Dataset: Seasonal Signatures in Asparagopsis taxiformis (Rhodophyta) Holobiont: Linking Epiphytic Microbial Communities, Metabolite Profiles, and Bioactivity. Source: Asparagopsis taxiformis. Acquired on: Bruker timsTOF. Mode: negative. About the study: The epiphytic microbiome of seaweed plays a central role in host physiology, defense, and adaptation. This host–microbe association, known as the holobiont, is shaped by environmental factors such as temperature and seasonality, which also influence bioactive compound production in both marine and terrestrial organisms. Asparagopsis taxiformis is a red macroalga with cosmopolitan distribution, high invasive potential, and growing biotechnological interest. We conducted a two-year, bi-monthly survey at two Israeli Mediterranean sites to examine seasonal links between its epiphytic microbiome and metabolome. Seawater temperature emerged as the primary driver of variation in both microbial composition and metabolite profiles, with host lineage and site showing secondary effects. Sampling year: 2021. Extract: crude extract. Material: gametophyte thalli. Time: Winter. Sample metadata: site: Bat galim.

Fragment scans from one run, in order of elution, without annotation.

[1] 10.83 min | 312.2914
126.906 36 | 264.271 30 | 312.289 100

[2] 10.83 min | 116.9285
100.926 47 | 116.929 100

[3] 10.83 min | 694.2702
126.903 100

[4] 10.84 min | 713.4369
124.926 18 | 649.384 16 | 713.437 100

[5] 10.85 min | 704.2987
312.291 51 | 313.294 11 | 641.557 12 | 641.579 13 | 642.575 100 | 643.546 13 | 643.578 50 | 644.561 19 | 702.544 7

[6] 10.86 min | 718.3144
312.290 100 | 313.295 22 | 314.296 3 | 578.262 3

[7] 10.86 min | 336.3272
336.300 5 | 336.327 100

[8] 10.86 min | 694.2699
218.832 100

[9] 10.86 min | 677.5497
126.905 100

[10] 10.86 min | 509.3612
363.184 100

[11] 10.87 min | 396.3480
336.328 100

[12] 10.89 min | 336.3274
282.699 5 | 336.327 100

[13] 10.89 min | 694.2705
126.906 72 | 301.217 100

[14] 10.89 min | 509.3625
363.185 93 | 364.188 100

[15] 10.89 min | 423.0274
126.905 100 | 254.983 98

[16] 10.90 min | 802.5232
126.905 40 | 235.079 11 | 241.220 10 | 255.232 20 | 267.236 10 | 269.212 14 | 281.247 14 | 485.196 10 | 802.522 100

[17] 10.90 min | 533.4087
126.905 3 | 473.385 100 | 474.387 31 | 475.381 7

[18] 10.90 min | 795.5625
126.904 39 | 157.123 13 | 255.231 23 | 305.209 16 | 323.227 22 | 491.321 28 | 795.567 100

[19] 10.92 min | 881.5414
301.218 100 | 302.221 18 | 537.307 10 | 538.311 4 | 821.519 3

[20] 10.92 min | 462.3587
112.041 68 | 113.044 6 | 124.036 9 | 138.057 6 | 166.050 48 | 167.053 15 | 184.061 100 | 462.358 64

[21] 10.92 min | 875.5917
116.929 7 | 126.905 19 | 427.243 6 | 828.512 10 | 875.589 100

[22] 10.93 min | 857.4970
126.905 18 | 199.165 17 | 199.173 14 | 235.085 20 | 255.227 13 | 255.237 22 | 256.242 15 | 323.221 18 | 491.322 13 | 779.545 15 | 797.541 40 | 798.543 20 | 857.499 100

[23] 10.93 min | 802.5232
115.037 27 | 126.904 100 | 227.198 34 | 255.233 28 | 281.250 27 | 391.230 25 | 742.522 31 | 802.525 100

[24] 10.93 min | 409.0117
389.257 100

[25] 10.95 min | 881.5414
253.093 3 | 301.217 100 | 302.221 19 | 537.308 9 | 538.311 3 | 821.520 3

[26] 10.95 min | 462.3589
112.040 100 | 113.043 18 | 124.039 11 | 129.994 10 | 166.050 68 | 167.054 11 | 184.061 86 | 462.360 86

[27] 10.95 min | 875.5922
126.905 12 | 427.233 7 | 873.584 8 | 875.593 100

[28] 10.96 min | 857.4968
126.906 12 | 216.850 9 | 255.234 36 | 275.205 13 | 305.215 17 | 491.321 17 | 779.522 12 | 779.541 18 | 780.537 10 | 797.539 24 | 798.536 25 | 857.501 100

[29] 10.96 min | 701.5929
227.202 2 | 312.288 13 | 476.275 3 | 641.572 100 | 642.576 46 | 643.579 15

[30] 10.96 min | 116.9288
100.926 23 | 116.928 100
